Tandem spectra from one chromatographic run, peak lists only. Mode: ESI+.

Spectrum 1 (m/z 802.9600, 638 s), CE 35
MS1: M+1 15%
mz,intensity
327.057,30
462.936,74
530.965,833
598.879,234
666.910,999
734.780,393

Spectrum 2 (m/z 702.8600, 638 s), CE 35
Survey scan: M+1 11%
mz,intensity
362.859,45
430.910,487
498.768,129
566.781,999
634.778,426

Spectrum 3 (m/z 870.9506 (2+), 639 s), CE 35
mz,intensity
462.941,72
531.014,238
598.846,361
666.904,244
734.805,999
802.172,80
802.843,516
1278.678,39
1414.445,38

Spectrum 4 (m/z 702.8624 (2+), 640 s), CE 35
mz,intensity
362.750,52
430.840,570
498.796,132
566.741,999
634.682,436

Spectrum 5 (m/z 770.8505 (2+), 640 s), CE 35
mz,intensity
362.747,38
430.895,62
498.781,294
566.776,230
634.698,999
702.643,790
724.119,56

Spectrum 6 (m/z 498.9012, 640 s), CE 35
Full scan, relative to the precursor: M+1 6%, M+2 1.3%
mz,intensity
226.927,67
362.750,565
430.813,999

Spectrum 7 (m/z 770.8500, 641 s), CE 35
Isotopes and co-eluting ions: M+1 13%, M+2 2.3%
mz,intensity
430.738,135
498.861,360
566.817,390
634.795,999
702.669,837

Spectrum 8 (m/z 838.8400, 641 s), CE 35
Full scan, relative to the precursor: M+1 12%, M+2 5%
mz,intensity
430.703,80
566.859,178
634.824,133
702.659,999
770.121,68
770.736,347

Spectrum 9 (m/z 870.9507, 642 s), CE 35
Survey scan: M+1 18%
mz,intensity
327.015,32
462.912,109
531.011,207
598.909,444
666.947,353
734.748,999
802.769,554
836.855,50

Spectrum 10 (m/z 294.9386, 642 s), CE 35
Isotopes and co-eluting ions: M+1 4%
mz,intensity
226.864,999

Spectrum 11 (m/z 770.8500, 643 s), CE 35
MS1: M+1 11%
mz,intensity
362.770,32
430.938,132
498.757,304
566.730,305
634.657,999
702.641,877

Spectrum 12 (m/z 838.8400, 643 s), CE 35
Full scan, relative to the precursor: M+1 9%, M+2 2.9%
mz,intensity
566.273,79
566.890,235
634.795,164
702.647,999
770.661,407

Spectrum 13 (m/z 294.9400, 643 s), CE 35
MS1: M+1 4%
mz,intensity
226.868,999

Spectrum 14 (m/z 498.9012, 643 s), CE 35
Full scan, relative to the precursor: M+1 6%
mz,intensity
226.886,84
362.749,594
430.825,999

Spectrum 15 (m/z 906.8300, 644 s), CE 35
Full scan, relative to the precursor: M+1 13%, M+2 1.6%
mz,intensity
430.802,59
498.882,77
566.805,68
634.707,289
702.731,384
770.637,999
838.668,425
872.526,51

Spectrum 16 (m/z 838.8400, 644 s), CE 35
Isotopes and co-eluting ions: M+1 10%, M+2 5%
mz,intensity
430.817,87
498.890,30
566.878,266
634.774,145
702.747,999
770.704,521

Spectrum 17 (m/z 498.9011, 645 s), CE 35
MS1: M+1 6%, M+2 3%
mz,intensity
226.995,65
362.793,531
430.831,999

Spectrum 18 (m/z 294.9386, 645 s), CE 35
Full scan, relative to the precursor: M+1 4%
mz,intensity
226.902,999

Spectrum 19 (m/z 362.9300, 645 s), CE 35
mz,intensity
226.898,999

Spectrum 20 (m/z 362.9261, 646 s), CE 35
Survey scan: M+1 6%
mz,intensity
226.949,999

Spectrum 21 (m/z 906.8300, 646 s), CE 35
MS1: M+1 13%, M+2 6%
mz,intensity
317.973,47
531.019,41
558.976,30
566.967,93
633.827,64
634.815,134
668.117,32
702.906,225
724.127,33
770.612,999
791.744,48
838.613,469
861.634,79

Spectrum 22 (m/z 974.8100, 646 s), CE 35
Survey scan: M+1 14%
mz,intensity
430.966,55
566.750,87
634.613,166
702.774,414
770.554,296
838.589,999
839.225,72
872.397,117
905.980,158
906.630,432
940.764,78

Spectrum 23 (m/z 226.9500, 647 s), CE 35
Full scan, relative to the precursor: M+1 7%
mz,intensity
90.795,40
158.846,999

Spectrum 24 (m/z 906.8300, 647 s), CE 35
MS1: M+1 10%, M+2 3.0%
mz,intensity
498.807,55
566.764,88
634.742,297
702.729,479
770.613,999
838.615,493
872.769,69

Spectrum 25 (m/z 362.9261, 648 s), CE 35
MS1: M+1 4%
mz,intensity
226.878,999

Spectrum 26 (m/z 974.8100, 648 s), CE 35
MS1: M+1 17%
mz,intensity
600.919,60
632.948,75
634.960,151
702.712,873
769.461,120
770.584,657
803.979,233
811.018,71
837.600,209
838.719,999
860.207,33
905.845,245
906.710,509
929.469,45
935.919,37

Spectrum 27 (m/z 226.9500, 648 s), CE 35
mz,intensity
90.871,45
158.829,999

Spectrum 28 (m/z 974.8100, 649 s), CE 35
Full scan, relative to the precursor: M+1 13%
mz,intensity
566.815,74
634.651,43
702.770,477
770.608,333
837.905,84
838.742,999
872.669,50
905.879,158
906.596,359
927.839,53
940.515,105
941.143,68

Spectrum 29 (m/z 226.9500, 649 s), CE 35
mz,intensity
90.942,41
158.821,999

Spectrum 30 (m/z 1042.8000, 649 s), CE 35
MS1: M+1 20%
mz,intensity
597.277,279
638.631,114
669.505,94
717.962,147
770.776,775
823.850,345
838.499,179
906.756,999
919.108,147
954.656,219
955.962,190
983.330,293
984.333,341
1026.526,416

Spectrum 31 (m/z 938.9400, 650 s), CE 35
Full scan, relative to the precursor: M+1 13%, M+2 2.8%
mz,intensity
270.831,55
378.096,31
451.247,57
611.648,84
641.654,47
657.465,175
666.808,646
674.455,48
682.844,187
683.695,51
685.461,132
722.855,206
734.987,336
765.664,52
782.594,67
802.877,999
863.775,47
870.423,291
871.047,517
879.782,176
893.916,103
900.228,78

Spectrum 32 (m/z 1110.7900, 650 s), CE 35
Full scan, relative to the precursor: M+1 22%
mz,intensity
353.708,54
702.927,94
833.890,56
838.654,249
906.224,182
931.698,34
939.755,132
974.139,710
974.988,218
1007.827,565
1008.490,170
1042.245,999
1042.950,71
1053.154,125
1060.581,35
1076.209,555

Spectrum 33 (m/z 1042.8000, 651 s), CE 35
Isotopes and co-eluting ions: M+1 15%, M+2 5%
mz,intensity
396.717,87
530.964,108
562.758,30
634.414,53
667.245,67
702.852,117
734.980,36
770.591,805
805.058,40
838.879,510
844.557,44
845.737,45
906.084,266
906.721,999
940.351,39
941.697,31
974.495,752
1005.143,158
1008.685,143
1019.500,61

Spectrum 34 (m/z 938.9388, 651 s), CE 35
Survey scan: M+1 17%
mz,intensity
326.982,76
394.712,32
531.125,58
598.806,44
666.859,338
675.774,38
701.622,49
734.785,142
802.783,999
870.653,508
881.603,103
893.741,86

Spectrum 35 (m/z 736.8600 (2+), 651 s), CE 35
mz,intensity
270.888,55
599.988,511
600.784,542
667.947,228
668.900,999
690.300,113
691.816,61
1050.560,94

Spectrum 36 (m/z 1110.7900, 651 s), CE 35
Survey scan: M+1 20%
mz,intensity
623.394,168
784.612,676
837.490,163
953.809,455
1051.157,999
1052.083,327
1076.660,445

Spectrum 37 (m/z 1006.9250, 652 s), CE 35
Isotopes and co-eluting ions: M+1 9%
mz,intensity
634.276,125
734.680,823
772.344,134
803.180,125
862.751,678
870.301,427
870.958,798
938.350,999
961.938,394

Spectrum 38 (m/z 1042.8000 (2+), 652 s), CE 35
mz,intensity
1817.752,70
1818.418,186
1842.709,49
1846.328,80
1852.272,43
1861.691,111
1866.666,68
1895.169,610
1896.810,681
1897.620,45
1904.008,51
1906.409,180
1907.895,64
1909.979,649
1911.161,197
1913.125,120
1921.481,270
1926.689,334
1935.905,209
1950.219,161
1951.265,47
1952.751,43
1960.297,44
1965.151,321
1968.547,195
1970.986,210
1977.311,45
1978.155,114
1979.864,501
1984.034,999
1986.491,185
1987.123,374
1991.135,59
1992.200,147
1994.870,140
1998.196,201

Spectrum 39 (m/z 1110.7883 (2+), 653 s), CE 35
mz,intensity
1764.588,42
1808.817,56
1863.474,73
1865.678,83
1872.275,151
1886.780,161
1888.143,31
1900.113,308
1916.853,109
1921.688,72
1927.254,55
1932.753,84
1934.911,315
1937.789,91
1938.733,32
1939.355,128
1941.137,151
1945.154,68
1951.228,500
1952.782,89
1973.715,82
1976.409,40
1980.160,234
1982.763,44
1986.929,62
1990.581,999
1991.580,43
1993.721,138
1995.407,55
1996.368,39
1997.450,56

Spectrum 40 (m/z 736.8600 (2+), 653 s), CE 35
mz,intensity
320.733,34
465.041,249
481.320,78
507.526,68
532.198,101
545.361,108
597.786,165
599.964,200
600.922,131
662.906,61
667.652,137
668.624,999
669.408,50
719.688,255
887.379,73
1333.614,37

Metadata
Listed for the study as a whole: food metagenome, blank sample
Mass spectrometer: LTQ-FT (Thermo Fisher Scientific)
Run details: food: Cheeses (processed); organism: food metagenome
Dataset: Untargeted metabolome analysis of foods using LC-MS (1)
